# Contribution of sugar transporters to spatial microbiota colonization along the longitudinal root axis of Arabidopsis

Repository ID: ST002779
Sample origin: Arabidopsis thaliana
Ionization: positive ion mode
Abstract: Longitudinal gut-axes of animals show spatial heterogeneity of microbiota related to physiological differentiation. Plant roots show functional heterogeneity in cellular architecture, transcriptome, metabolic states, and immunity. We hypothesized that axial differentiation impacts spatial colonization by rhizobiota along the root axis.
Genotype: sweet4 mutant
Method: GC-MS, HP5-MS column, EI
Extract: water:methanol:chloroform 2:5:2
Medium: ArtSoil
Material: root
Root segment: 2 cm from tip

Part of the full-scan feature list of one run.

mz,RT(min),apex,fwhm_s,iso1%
319.1,19.04,2.3e3,2,34
245.1,19.04,1.8e3,3,-
257.0,19.04,1.7e3,3,26
383.3,19.04,1.6e3,1,-
117.0,19.06,6.2e3,5,15
161.0,19.06,1.9e3,2,-
101.0,19.06,1.8e3,6,-
116.0,19.07,2.6e3,2,-
66.9,19.09,1.6e3,41,-
169.0,19.10,2.0e3,2,-
84.0,19.10,1.9e3,5,-
361.1,19.11,6.1e3,2,35
172.1,19.11,3.6e3,2,-
243.0,19.11,1.8e3,2,-
271.0,19.11,1.9e3,3,25
295.1,19.13,1.3e4,2,29
357.1,19.13,1.2e4,2,25
401.0,19.13,5.1e3,2,32
205.0,19.13,4.1e3,2,-
324.9,19.13,3.0e3,2,-
145.0,19.13,2.2e3,2,-
402.9,19.13,2.0e3,2,35
460.9,19.13,1.9e3,2,44
503.1,19.13,1.2e4,2,51
341.0,19.13,1.0e4,2,36
267.0,19.13,6.7e3,2,25
415.0,19.13,5.8e3,1,35
369.1,19.13,4.9e3,2,-
327.0,19.13,4.6e3,2,32
505.1,19.13,4.2e3,2,36
265.0,19.13,3.4e3,2,26
370.1,19.13,2.3e3,2,-
399.0,19.13,2.2e3,2,37
279.0,19.13,2.2e3,2,-
339.0,19.13,1.8e3,2,-
87.0,19.13,1.7e3,9,-
219.0,19.13,1.6e3,3,-
263.0,19.14,1.6e3,2,21
299.0,19.22,1.8e3,4,33
204.0,19.26,4.1e3,3,-
